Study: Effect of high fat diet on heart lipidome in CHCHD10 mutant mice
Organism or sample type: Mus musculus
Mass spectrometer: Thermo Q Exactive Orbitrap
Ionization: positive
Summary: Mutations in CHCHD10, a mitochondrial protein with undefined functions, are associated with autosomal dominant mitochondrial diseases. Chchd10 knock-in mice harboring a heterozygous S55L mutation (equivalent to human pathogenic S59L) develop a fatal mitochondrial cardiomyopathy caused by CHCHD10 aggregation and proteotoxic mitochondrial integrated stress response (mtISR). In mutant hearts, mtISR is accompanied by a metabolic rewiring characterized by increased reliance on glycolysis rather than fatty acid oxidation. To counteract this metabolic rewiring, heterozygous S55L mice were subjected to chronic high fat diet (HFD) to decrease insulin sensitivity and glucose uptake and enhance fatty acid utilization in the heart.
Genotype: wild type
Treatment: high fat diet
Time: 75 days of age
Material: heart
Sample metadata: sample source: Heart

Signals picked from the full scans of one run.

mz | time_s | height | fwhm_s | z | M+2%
907.7249 | 1414 | 3.9e6 | 7 | 1 | -
951.7963 | 1414 | 3.4e6 | 10 | - | -
850.7831 | 1414 | 2.7e6 | 12 | 1 | -
781.6122 | 1414 | 2.4e6 | 7 | 1 | -
836.7681 | 1414 | 2.1e6 | 8 | 1 | -
936.7790 | 1414 | 2.0e6 | 6 | - | -
603.4397 | 1414 | 2.0e6 | 7 | 1 | -
535.3776 | 1414 | 1.7e6 | 8 | 1 | -
645.4875 | 1414 | 1.6e6 | 8 | 1 | -
577.4245 | 1414 | 1.6e6 | 5 | - | -
739.5653 | 1414 | 1.5e6 | 8 | 1 | -
467.3147 | 1414 | 1.4e6 | 7 | - | -
671.5025 | 1414 | 1.4e6 | 10 | 1 | -
906.7531 | 1414 | 1.3e6 | 5 | - | -
771.6458 | 1414 | 1.2e6 | 5 | - | -
591.4402 | 1414 | 1.1e6 | 8 | - | -
509.3622 | 1414 | 1.1e6 | 7 | - | -
455.3148 | 1414 | 1.0e6 | 6 | - | -
901.6461 | 1414 | 1.0e6 | 6 | - | -
467.4088 | 1414 | 9.1e5 | 6 | - | -
373.2368 | 1414 | 5.8e5 | 6 | - | -
996.7979 | 1415 | 6.2e6 | 13 | 1 | -
876.8003 | 1415 | 6.0e6 | 11 | 1 | -
964.8094 | 1415 | 2.8e6 | 8 | 1 | -
862.7470 | 1415 | 2.4e6 | 8 | - | -
713.5496 | 1415 | 2.0e6 | 8 | - | -
924.7486 | 1415 | 1.9e6 | 6 | - | -
521.4560 | 1415 | 1.8e6 | 8 | 1 | -
714.5514 | 1415 | 1.8e6 | 7 | - | -
904.8212 | 1415 | 1.8e6 | 11 | - | -
849.7718 | 1415 | 1.1e6 | 11 | - | -
659.5023 | 1415 | 1.0e6 | 7 | - | -
727.5642 | 1415 | 1.0e6 | 6 | - | -
399.2525 | 1415 | 1.0e6 | 7 | - | -
839.6539 | 1415 | 1.0e6 | 5 | 1 | -
932.7684 | 1415 | 8.8e5 | 7 | - | -
824.7679 | 1415 | 8.5e5 | 5 | - | -
830.7922 | 1415 | 7.0e5 | 6 | - | -
395.3666 | 1415 | 4.8e5 | 6 | - | -
810.7520 | 1415 | 3.5e5 | 6 | - | -
862.7847 | 1416 | 4.7e6 | 10 | 1 | 21
823.6768 | 1416 | 4.6e6 | 10 | 1 | 13
547.4714 | 1416 | 3.8e6 | 10 | 1 | -
797.6639 | 1416 | 2.9e6 | 7 | - | -
835.7568 | 1416 | 1.5e6 | 7 | - | -
574.4904 | 1416 | 1.4e6 | 11 | - | -
519.4403 | 1416 | 1.4e6 | 7 | 1 | -
493.4243 | 1416 | 1.3e6 | 7 | 1 | -
804.7777 | 1416 | 8.6e5 | 6 | - | -
888.7990 | 1417 | 5.6e6 | 12 | 1 | 18
550.5919 | 1417 | 2.1e6 | 6 | 1 | -
1037.8670 | 1417 | 1.2e6 | 8 | - | -
1036.8628 | 1417 | 1.0e6 | 12 | - | -
827.7102 | 1418 | 2.3e6 | 10 | 1 | -
848.7493 | 1418 | 2.1e6 | 8 | - | -
865.5526 | 1420 | 2.1e6 | 6 | - | -
937.7905 | 1420 | 1.5e6 | 17 | - | -
545.4553 | 1420 | 1.1e6 | 7 | - | -
938.8146 | 1421 | 4.4e6 | 11 | - | -
573.4869 | 1421 | 3.7e6 | 11 | - | -
912.7988 | 1421 | 3.5e6 | 16 | - | -
897.6795 | 1421 | 3.1e6 | 8 | - | -
853.7278 | 1421 | 2.8e6 | 11 | - | -
891.6833 | 1421 | 2.3e6 | 12 | 1 | -
801.6940 | 1421 | 1.1e6 | 10 | - | -
952.8323 | 1422 | 4.5e6 | 8 | 1 | -
925.7229 | 1422 | 3.0e6 | 16 | 1 | -
854.7287 | 1422 | 2.9e6 | 7 | 1 | -
917.6974 | 1422 | 2.9e6 | 12 | 1 | -
990.8466 | 1422 | 2.4e6 | 12 | 1 | -
897.6977 | 1422 | 2.2e6 | 6 | - | -
1016.8624 | 1422 | 1.6e6 | 5 | - | -
873.6943 | 1422 | 1.1e6 | 5 | - | -
870.8406 | 1423 | 3.6e6 | 13 | - | -
879.7409 | 1423 | 3.6e6 | 10 | - | -
926.8147 | 1423 | 3.2e6 | 11 | - | -
870.8235 | 1423 | 2.9e6 | 10 | - | -
951.7383 | 1423 | 2.4e6 | 10 | 1 | -
1004.8633 | 1423 | 2.3e6 | 10 | 1 | -
897.8456 | 1423 | 1.7e6 | 10 | - | -
597.4872 | 1423 | 1.7e6 | 10 | 1 | -
900.7116 | 1423 | 1.1e6 | 11 | - | -
754.6909 | 1424 | 3.1e6 | 12 | 1 | -
939.8187 | 1424 | 2.8e6 | 12 | - | -
1030.8786 | 1424 | 1.7e6 | 6 | - | -
426.4661 | 1426 | 2.2e6 | 7 | - | -
1173.8013 | 1426 | 1.4e6 | 7 | 1 | -
964.8312 | 1428 | 2.6e6 | 7 | 1 | -
953.7525 | 1428 | 2.5e6 | 7 | 1 | -
934.7835 | 1428 | 2.5e6 | 7 | - | -
1032.8924 | 1428 | 2.1e6 | 6 | 1 | -
943.7128 | 1428 | 1.9e6 | 5 | - | -
921.8249 | 1428 | 1.2e6 | 5 | - | -
835.7475 | 1428 | 1.2e6 | 6 | - | -
1024.8287 | 1428 | 1.2e6 | 7 | - | -
1018.8774 | 1428 | 1.0e6 | 6 | - | -
1006.8770 | 1429 | 5.9e6 | 8 | 1 | -
992.8622 | 1429 | 3.7e6 | 7 | 1 | -
908.7686 | 1429 | 3.6e6 | 11 | 1 | -
935.7874 | 1430 | 2.5e6 | 6 | - | -
894.8088 | 1430 | 1.3e6 | 5 | - | -
888.8005 | 1432 | 5.0e6 | 7 | 1 | -
521.4559 | 1432 | 4.4e6 | 8 | - | -
863.7876 | 1432 | 2.5e6 | 6 | - | -
825.6912 | 1433 | 6.2e6 | 7 | 1 | -
523.4714 | 1433 | 4.5e6 | 10 | 1 | -
864.7999 | 1433 | 4.3e6 | 8 | 1 | -
495.4397 | 1433 | 1.5e6 | 5 | - | -
829.7263 | 1435 | 4.5e6 | 13 | 1 | -
893.6978 | 1435 | 3.2e6 | 13 | - | -
939.8092 | 1436 | 4.7e6 | 11 | - | -
550.4903 | 1438 | 3.9e6 | 14 | - | -
985.8857 | 1439 | 2.7e6 | 7 | - | -
919.7139 | 1440 | 3.1e6 | 11 | - | -
992.8633 | 1441 | 4.1e6 | 8 | 1 | -
894.7035 | 1441 | 2.5e6 | 6 | - | -
927.7390 | 1442 | 4.9e6 | 7 | 1 | -
1007.8801 | 1442 | 3.9e6 | 8 | - | -
1032.8918 | 1442 | 2.5e6 | 7 | - | -
782.7227 | 1444 | 5.8e6 | 11 | 1 | -
910.7855 | 1444 | 4.8e6 | 10 | 1 | -
966.8461 | 1444 | 4.7e6 | 8 | 1 | -
953.7538 | 1444 | 2.4e6 | 6 | - | -
792.7068 | 1444 | 2.2e6 | 7 | - | -
1000.8293 | 1445 | 5.4e6 | 12 | 1 | -
955.7695 | 1445 | 4.9e6 | 6 | 1 | -
1035.9111 | 1445 | 3.4e6 | 5 | - | -
938.8147 | 1445 | 3.3e6 | 6 | - | -
936.7997 | 1445 | 3.2e6 | 12 | - | -
1020.8949 | 1445 | 2.9e6 | 6 | - | -
813.6569 | 1445 | 2.1e6 | 5 | - | -
980.8602 | 1446 | 5.7e6 | 11 | 1 | -
865.7239 | 1446 | 2.1e6 | 5 | - | -
899.8760 | 1448 | 5.9e6 | 5 | - | -
913.8894 | 1450 | 5.6e6 | 6 | - | -
570.5464 | 1450 | 5.0e6 | 7 | - | -
907.7650 | 1450 | 4.5e6 | 6 | - | -
895.7139 | 1451 | 2.6e6 | 8 | - | -
941.8283 | 1452 | 6.7e6 | 19 | - | -
901.7281 | 1452 | 6.7e6 | 11 | - | -
875.6739 | 1454 | 4.9e6 | 13 | - | -
579.5251 | 1454 | 2.9e6 | 12 | - | -
854.7268 | 1458 | 4.7e6 | 18 | - | -
853.7245 | 1462 | 6.9e6 | 19 | - | -
908.8059 | 1462 | 6.3e6 | 22 | - | -
938.8146 | 1462 | 3.1e6 | 12 | - | -
589.5192 | 1462 | 2.5e6 | 7 | - | -
1008.8942 | 1462 | 2.2e6 | 5 | - | -
949.8045 | 1462 | 2.2e6 | 6 | - | -
871.7556 | 1462 | 2.2e6 | 8 | - | -
912.7998 | 1463 | 4.6e6 | 8 | 1 | -
996.8938 | 1463 | 4.0e6 | 6 | 1 | -
982.8769 | 1463 | 3.5e6 | 7 | - | -
1003.8480 | 1463 | 3.4e6 | 5 | - | -
957.7858 | 1463 | 3.3e6 | 6 | - | -
599.5023 | 1463 | 2.7e6 | 12 | - | -
786.5996 | 1463 | 2.3e6 | 4 | - | -
794.7213 | 1463 | 2.1e6 | 7 | - | -
922.7344 | 1463 | 2.0e6 | 6 | - | -
563.5026 | 1463 | 1.9e6 | 5 | - | -
931.7712 | 1464 | 6.2e6 | 7 | - | -
940.8314 | 1464 | 5.5e6 | 7 | - | -
1010.9094 | 1464 | 5.3e6 | 11 | 1 | -
821.7413 | 1464 | 5.0e6 | 14 | - | -
897.7722 | 1464 | 3.5e6 | 8 | - | -
1036.9254 | 1464 | 3.3e6 | 7 | - | -
923.7874 | 1464 | 3.0e6 | 10 | - | -
906.7910 | 1464 | 2.9e6 | 5 | - | -
887.7909 | 1464 | 2.5e6 | 14 | - | -
1004.8608 | 1465 | 3.7e6 | 6 | - | -
999.9131 | 1466 | 2.5e6 | 8 | - | -
935.8275 | 1466 | 2.1e6 | 8 | - | -
859.7747 | 1469 | 6.9e6 | 11 | - | -
861.7726 | 1470 | 2.1e6 | 11 | - | -
998.9071 | 1471 | 2.2e6 | 28 | - | -
851.8728 | 1474 | 6.6e6 | 11 | - | -
606.5515 | 1474 | 6.0e6 | 7 | - | -
1012.9235 | 1474 | 4.9e6 | 14 | - | -
909.8085 | 1475 | 6.1e6 | 8 | - | -
714.6170 | 1479 | 4.6e6 | 12 | 1 | -
894.8433 | 1479 | 4.1e6 | 7 | 1 | -
923.7448 | 1479 | 3.4e6 | 10 | - | -
908.8584 | 1480 | 5.1e6 | 13 | 1 | -
897.7286 | 1481 | 3.9e6 | 10 | 1 | -
979.8498 | 1481 | 3.5e6 | 8 | - | -
915.8181 | 1481 | 2.6e6 | 10 | - | -
576.5061 | 1481 | 2.6e6 | 16 | - | -
863.7887 | 1482 | 3.6e6 | 16 | - | -
829.7974 | 1482 | 3.0e6 | 12 | 1 | -
869.7547 | 1482 | 2.3e6 | 7 | - | -
999.9140 | 1482 | 2.2e6 | 6 | - | -
1013.9268 | 1482 | 2.0e6 | 10 | - | -
837.7715 | 1482 | 1.8e6 | 8 | - | -
794.7228 | 1482 | 1.7e6 | 10 | - | -
832.7747 | 1483 | 4.0e6 | 7 | 1 | -
922.7861 | 1483 | 3.5e6 | 7 | - | -
895.7705 | 1483 | 3.5e6 | 7 | - | -
933.7878 | 1483 | 3.2e6 | 8 | - | -
950.8154 | 1483 | 2.6e6 | 8 | 1 | -
924.7981 | 1485 | 6.1e6 | 11 | 1 | -
858.7890 | 1485 | 5.9e6 | 10 | 1 | -
847.7567 | 1485 | 5.7e6 | 12 | - | -
896.7713 | 1485 | 5.7e6 | 7 | - | -
820.7378 | 1485 | 4.6e6 | 12 | 1 | -
796.7371 | 1485 | 3.4e6 | 6 | 1 | -
591.5341 | 1485 | 3.3e6 | 8 | - | -
1006.8781 | 1485 | 3.2e6 | 8 | 1 | 54
959.7996 | 1485 | 2.4e6 | 5 | - | -
599.5028 | 1485 | 2.4e6 | 8 | - | -
970.8780 | 1485 | 2.3e6 | 8 | - | -
549.4872 | 1485 | 2.1e6 | 7 | - | -
921.7866 | 1485 | 1.9e6 | 7 | - | -
663.4530 | 1485 | 1.9e6 | 4 | - | -
985.8953 | 1485 | 1.8e6 | 8 | - | -
880.7440 | 1485 | 1.7e6 | 6 | - | -
565.5181 | 1485 | 1.4e6 | 6 | - | -
870.7571 | 1486 | 2.7e6 | 5 | 1 | -
969.8653 | 1486 | 2.0e6 | 6 | - | -
853.7249 | 1486 | 1.1e6 | 6 | - | -
589.5549 | 1486 | 9.3e5 | 7 | - | -
563.5390 | 1487 | 2.3e6 | 8 | - | -
968.8601 | 1487 | 1.3e6 | 7 | - | -
808.7731 | 1488 | 2.6e6 | 7 | - | -
971.8805 | 1488 | 2.6e6 | 8 | - | -
925.7588 | 1491 | 5.3e6 | 19 | 1 | -
631.5648 | 1492 | 5.7e6 | 11 | 1 | -
879.8909 | 1494 | 4.5e6 | 8 | - | -
885.7764 | 1494 | 4.2e6 | 18 | - | -
963.8600 | 1494 | 2.7e6 | 16 | - | -
1042.9098 | 1494 | 2.7e6 | 11 | - | -
605.4982 | 1494 | 1.3e6 | 6 | - | -
922.8765 | 1497 | 4.9e6 | 13 | 1 | -
565.5556 | 1497 | 1.0e6 | 7 | - | -
879.7471 | 1498 | 5.1e6 | 16 | - | -
899.7434 | 1498 | 3.0e6 | 17 | 1 | -
531.4077 | 1498 | 2.5e6 | 157 | - | -
821.7412 | 1498 | 2.0e6 | 25 | - | -
936.8888 | 1499 | 6.7e6 | 11 | 1 | -
965.9171 | 1499 | 2.5e6 | 13 | - | -
1016.8954 | 1499 | 1.9e6 | 6 | - | -
829.7979 | 1500 | 2.0e6 | 12 | - | -
847.7572 | 1501 | 4.1e6 | 30 | - | -
970.8777 | 1501 | 3.8e6 | 12 | 1 | -
788.6148 | 1501 | 2.9e6 | 7 | - | -
786.5994 | 1501 | 2.7e6 | 5 | - | -
372.3188 | 1501 | 1.1e6 | 164 | - | -
1008.8909 | 1503 | 3.0e6 | 13 | 1 | -
857.7556 | 1503 | 2.7e6 | 11 | - | -
981.8651 | 1503 | 1.6e6 | 12 | - | -
602.5215 | 1503 | 1.3e6 | 13 | - | -
917.7915 | 1503 | 8.2e5 | 8 | - | -
844.7361 | 1503 | 7.0e5 | 11 | - | -
861.8103 | 1504 | 5.0e6 | 11 | - | -
1129.0086 | 1504 | 1.4e6 | 7 | - | -
1155.0240 | 1504 | 1.2e6 | 8 | 1 | -
830.7994 | 1504 | 1.2e6 | 13 | - | -
838.7816 | 1504 | 1.0e6 | 8 | - | -
834.7892 | 1505 | 6.0e6 | 8 | - | -
897.7809 | 1505 | 3.0e6 | 8 | - | -
950.8144 | 1505 | 1.4e6 | 14 | 1 | -
808.7739 | 1505 | 1.1e6 | 8 | 1 | -
961.8189 | 1505 | 1.1e6 | 6 | - | -
923.7435 | 1505 | 8.3e5 | 10 | - | -
591.5344 | 1505 | 7.8e5 | 6 | - | -
949.8124 | 1505 | 6.8e5 | 6 | - | -
908.7752 | 1506 | 3.3e6 | 45 | - | -
923.7977 | 1506 | 2.1e6 | 8 | - | -
796.7365 | 1506 | 1.7e6 | 7 | 1 | -
871.7606 | 1506 | 1.0e6 | 7 | - | -
870.7533 | 1506 | 9.1e5 | 33 | - | -
532.4108 | 1506 | 8.1e5 | 11 | - | -
589.5548 | 1509 | 6.5e6 | 8 | 1 | -
867.7762 | 1509 | 3.2e6 | 7 | 1 | -
1028.9555 | 1509 | 1.5e6 | 6 | 1 | -
897.7282 | 1509 | 1.1e6 | 7 | - | -
871.7153 | 1509 | 6.0e5 | 7 | - | -
996.8927 | 1509 | 6.0e5 | 13 | - | -
968.7465 | 1509 | 5.2e5 | 7 | - | -
576.5055 | 1509 | 5.0e5 | 12 | - | -
744.5552 | 1509 | 4.9e5 | 12 | - | -
963.8334 | 1510 | 2.9e6 | 10 | - | -
845.7943 | 1510 | 2.5e6 | 6 | 1 | -
819.7784 | 1510 | 2.3e6 | 7 | 1 | -
841.7609 | 1510 | 2.0e6 | 5 | 1 | -
893.7945 | 1510 | 1.5e6 | 8 | 1 | -
1042.9717 | 1510 | 1.4e6 | 11 | 1 | -
871.8105 | 1510 | 1.1e6 | 7 | - | -
946.9167 | 1510 | 8.3e5 | 7 | - | -
920.8994 | 1510 | 7.0e5 | 7 | - | -
1012.9186 | 1510 | 6.1e5 | 6 | - | -
818.7215 | 1510 | 3.3e5 | 5 | - | -
1016.9559 | 1511 | 6.1e6 | 10 | 1 | 42
537.5235 | 1511 | 4.2e6 | 8 | 1 | -
990.8836 | 1511 | 3.1e6 | 11 | 1 | -
591.5705 | 1511 | 2.1e6 | 7 | 1 | -
953.7907 | 1511 | 2.0e6 | 10 | 1 | -
565.5533 | 1511 | 1.5e6 | 13 | 1 | -
1017.9049 | 1511 | 6.4e5 | 10 | - | -
617.5854 | 1511 | 3.3e5 | 6 | - | -
1002.9410 | 1512 | 4.5e6 | 10 | 1 | 27
810.7899 | 1512 | 4.0e6 | 7 | 1 | 26
631.5650 | 1512 | 1.9e6 | 7 | 1 | -
837.7709 | 1512 | 4.5e5 | 29 | - | -
659.5971 | 1512 | 3.6e5 | 7 | - | -
627.5338 | 1512 | 3.3e5 | 6 | - | -
607.5656 | 1513 | 6.9e6 | 8 | 1 | 6
927.7752 | 1513 | 4.6e6 | 11 | 1 | 26
633.5811 | 1513 | 3.1e6 | 8 | 1 | -
664.4558 | 1513 | 8.0e5 | 7 | - | -
1044.9263 | 1513 | 7.8e5 | 10 | - | -
341.3044 | 1513 | 7.2e5 | 8 | - | -
600.5061 | 1513 | 6.9e5 | 36 | - | -
964.9207 | 1515 | 3.6e6 | 8 | 1 | 13
1133.0297 | 1515 | 7.0e5 | 10 | - | -
901.7638 | 1515 | 6.5e5 | 7 | - | -
969.7574 | 1515 | 6.3e5 | 13 | - | -
860.7687 | 1516 | 5.1e5 | 6 | - | -
886.7873 | 1517 | 2.0e6 | 11 | 1 | -
996.7796 | 1517 | 1.6e6 | 11 | - | -
951.9118 | 1517 | 1.2e6 | 8 | - | -
1076.9045 | 1517 | 6.8e5 | 6 | - | -
1045.9280 | 1517 | 6.7e5 | 8 | - | -
898.8277 | 1517 | 4.4e5 | 7 | - | -
1010.9071 | 1518 | 2.2e6 | 22 | 1 | -
1127.0592 | 1518 | 1.9e6 | 8 | 1 | 47
1157.0399 | 1518 | 1.8e6 | 11 | 1 | -
663.4536 | 1518 | 1.5e6 | 142 | - | -
1131.0242 | 1518 | 1.5e6 | 13 | 1 | -
1036.9249 | 1518 | 1.1e6 | 11 | - | -
998.9038 | 1518 | 1.0e6 | 12 | 1 | -
1183.0568 | 1518 | 9.4e5 | 12 | 1 | -
944.8101 | 1518 | 6.2e5 | 6 | - | -
1106.0093 | 1518 | 4.7e5 | 6 | - | -
948.8004 | 1518 | 4.4e5 | 16 | - | -
966.8821 | 1519 | 6.0e6 | 13 | 1 | -
391.2840 | 1519 | 8.4e5 | 131 | - | -
765.5773 | 1519 | 7.5e5 | 127 | - | -
750.5586 | 1519 | 6.3e5 | 128 | - | -
512.4151 | 1519 | 3.5e5 | 6 | - | -
972.8931 | 1521 | 5.5e6 | 13 | 1 | -
919.8062 | 1521 | 7.3e5 | 12 | 1 | -
871.7576 | 1521 | 6.1e5 | 14 | - | -
971.8363 | 1521 | 5.3e5 | 11 | 1 | -
663.9485 | 1521 | 4.9e5 | 124 | - | -
995.7671 | 1521 | 3.2e5 | 10 | - | -
935.8025 | 1522 | 1.0e6 | 22 | 1 | -
945.8222 | 1522 | 8.8e5 | 12 | 1 | -
889.8030 | 1522 | 6.9e5 | 24 | - | -
1037.9273 | 1522 | 6.0e5 | 8 | - | -
977.8462 | 1522 | 4.5e5 | 10 | - | -
881.7564 | 1523 | 6.5e6 | 27 | 1 | -
907.7739 | 1523 | 5.1e6 | 41 | - | -
371.3154 | 1523 | 4.1e6 | 168 | - | -
855.7396 | 1523 | 3.1e6 | 30 | - | -
675.6775 | 1523 | 1.9e6 | 6 | 1 | -
853.7249 | 1523 | 1.6e6 | 30 | - | -
895.8510 | 1523 | 1.4e6 | 8 | 1 | -
951.8272 | 1523 | 7.4e5 | 13 | - | -
668.6337 | 1523 | 5.2e5 | 4 | - | -
338.3415 | 1523 | 5.2e5 | 124 | - | -
898.7341 | 1523 | 4.9e5 | 30 | - | -
834.7539 | 1523 | 4.6e5 | 17 | - | -
871.7149 | 1523 | 4.4e5 | 28 | 1 | -
1027.9965 | 1523 | 4.2e5 | 6 | - | -
690.6170 | 1523 | 4.1e5 | 5 | - | -
526.4309 | 1523 | 3.3e5 | 24 | - | -
942.8830 | 1524 | 4.7e6 | 22 | 1 | 12
858.8267 | 1524 | 1.3e6 | 10 | 1 | -
947.8366 | 1524 | 6.1e5 | 11 | - | -
903.7430 | 1524 | 5.5e5 | 24 | 1 | -
806.7956 | 1524 | 5.5e5 | 11 | - | -
924.7487 | 1524 | 5.2e5 | 11 | - | -
933.7877 | 1524 | 5.0e5 | 18 | - | -
680.6323 | 1524 | 5.0e5 | 6 | - | -
797.7407 | 1524 | 4.2e5 | 19 | - | -
643.6024 | 1524 | 4.2e5 | 11 | - | -
827.7097 | 1524 | 4.1e5 | 19 | - | -
735.0622 | 1524 | 3.2e5 | 122 | - | -
931.7718 | 1524 | 3.1e5 | 7 | - | -
869.6989 | 1524 | 3.0e5 | 12 | - | -
880.7459 | 1525 | 2.0e6 | 28 | - | -
897.7736 | 1525 | 7.7e5 | 25 | - | -
844.7370 | 1525 | 4.8e5 | 20 | - | -
818.7218 | 1525 | 4.5e5 | 13 | 1 | -
645.6173 | 1525 | 4.4e5 | 7 | - | -
812.6550 | 1525 | 4.1e5 | 27 | - | -
978.8489 | 1525 | 3.4e5 | 12 | - | -
940.7151 | 1525 | 3.3e5 | 11 | 1 | -
968.7476 | 1525 | 3.2e5 | 10 | - | -
676.9992 | 1525 | 3.1e5 | 119 | - | -
644.6058 | 1525 | 2.9e5 | 5 | - | -
856.7432 | 1527 | 1.7e6 | 27 | 1 | 25
832.8105 | 1527 | 1.6e6 | 8 | 1 | -
1018.9154 | 1527 | 1.4e6 | 8 | 1 | -
617.5865 | 1527 | 8.7e5 | 12 | 1 | -
899.8394 | 1527 | 5.3e5 | 12 | - | -
895.7138 | 1527 | 4.5e5 | 30 | - | -
736.0618 | 1527 | 4.1e5 | 124 | - | -
851.7074 | 1527 | 3.6e5 | 18 | 1 | -
829.7244 | 1527 | 3.5e5 | 16 | 1 | -
